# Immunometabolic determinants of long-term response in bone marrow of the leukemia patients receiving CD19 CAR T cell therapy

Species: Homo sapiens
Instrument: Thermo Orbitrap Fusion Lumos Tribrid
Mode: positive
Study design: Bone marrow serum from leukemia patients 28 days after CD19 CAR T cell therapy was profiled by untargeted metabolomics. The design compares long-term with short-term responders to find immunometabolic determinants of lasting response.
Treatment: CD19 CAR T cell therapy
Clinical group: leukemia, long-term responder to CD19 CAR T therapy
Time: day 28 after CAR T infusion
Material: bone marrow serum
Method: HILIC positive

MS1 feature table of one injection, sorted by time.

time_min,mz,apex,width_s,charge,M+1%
0.77,264.138,2.1e5,51,-,-
0.77,247.088,1.9e5,55,-,-
0.77,528.371,1.8e5,2,-,-
0.78,271.027,9.7e5,3,-,-
0.78,135.044,4.7e5,5,-,-
0.79,74.096,1.7e6,7,-,-
0.79,123.044,7.4e5,2,-,-
0.79,301.038,4.9e5,2,-,-
0.79,412.179,2.9e5,2,-,-
0.79,152.071,2.9e5,6,-,-
0.79,408.147,2.8e5,2,-,-
0.79,473.122,2.7e5,2,-,-
0.79,186.995,2.6e5,5,-,-
0.79,141.055,1.9e5,4,-,-
0.79,219.102,1.6e5,2,-,-
0.80,88.076,3.0e5,58,-,-
0.80,146.980,2.4e5,18,-,-
0.80,140.071,2.3e5,4,-,-
0.80,222.149,1.6e5,54,-,-
0.81,351.053,7.1e5,2,-,-
0.81,208.027,6.4e5,2,-,-
0.81,242.014,5.5e5,2,-,-
0.81,352.085,3.1e5,2,-,-
0.81,308.280,2.3e5,56,-,-
0.81,127.039,2.1e5,4,-,-
0.81,137.060,1.8e5,5,-,-
0.82,114.091,1.3e6,6,-,-
0.82,285.043,1.0e6,2,-,-
0.82,440.268,8.8e5,2,-,-
0.82,380.116,7.8e5,3,1,23
0.82,205.086,7.5e5,2,-,-
0.82,190.086,4.0e5,3,-,-
0.82,280.154,3.8e5,55,-,-
0.82,225.054,2.4e5,3,-,-
0.82,214.144,1.8e5,54,-,-
0.83,176.071,8.9e5,2,-,-
0.83,102.128,8.3e5,13,-,-
0.83,233.011,2.4e5,2,-,-
0.84,492.323,1.6e6,2,-,-
0.84,274.144,5.4e5,2,-,-
0.84,151.075,3.2e5,3,-,-
0.85,428.116,2.0e6,2,-,-
0.85,411.089,1.4e6,2,-,-
0.85,232.986,2.6e5,2,-,-
0.86,124.087,1.5e6,2,-,-
0.86,259.030,3.2e5,5,-,-
0.87,202.217,4.1e5,58,-,-
0.87,684.202,3.8e5,2,1,60
0.87,730.244,3.4e5,2,-,-
0.87,153.055,1.9e5,6,-,-
0.88,680.480,1.8e6,3,1,42
0.88,582.207,1.3e6,2,1,47
0.88,337.274,1.3e6,3,1,19
0.88,610.184,1.1e6,2,1,60
0.88,536.165,9.7e5,2,-,-
0.88,776.232,8.0e5,2,1,74
0.88,656.226,7.4e5,2,1,59
0.88,138.091,5.0e5,14,-,-
0.88,601.519,3.5e5,3,-,-
0.88,575.503,3.1e5,3,-,-
0.88,636.555,2.6e5,3,-,-
0.88,607.391,2.1e5,2,-,-
0.88,603.534,1.9e5,3,-,-
0.89,702.213,1.8e6,2,1,59
0.89,149.096,1.7e6,55,-,-
0.89,299.062,1.6e6,3,1,19
0.89,429.089,1.6e6,3,1,40
0.89,281.051,1.3e6,3,-,-
0.89,637.305,1.2e6,2,-,-
0.89,308.026,8.6e5,3,-,-
0.89,654.332,8.4e5,2,1,37
0.89,519.138,8.3e5,2,1,52
0.89,322.078,6.8e5,3,-,-
0.89,503.107,6.1e5,3,-,-
0.89,359.029,4.3e5,3,-,-
0.89,373.081,3.9e5,2,-,-
0.89,705.212,3.5e5,3,-,-
0.89,249.059,3.5e5,3,-,-
0.89,634.540,3.4e5,2,1,36
0.89,328.110,3.1e5,57,-,-
0.89,427.265,2.9e5,2,-,-
0.89,335.279,2.8e5,57,-,-
0.89,250.056,2.5e5,2,-,-
0.89,250.038,2.5e5,3,-,-
0.89,225.043,2.4e5,2,-,-
0.89,311.258,2.1e5,3,-,-
0.89,335.258,1.6e5,3,-,-
0.90,297.083,1.9e6,2,1,17
0.90,447.383,1.8e6,3,1,36
0.90,195.123,1.5e6,60,1,11
0.90,473.318,1.1e6,2,-,-
0.90,498.804,9.7e5,2,-,-
0.90,332.872,9.3e5,2,3,62
0.90,139.123,6.1e5,35,-,-
0.90,565.403,6.1e5,2,-,-
0.90,239.149,5.6e5,60,-,-
0.90,506.339,5.6e5,2,-,-
0.90,224.063,5.6e5,3,-,-
0.90,126.055,5.4e5,5,-,-
0.90,490.280,5.1e5,57,-,-
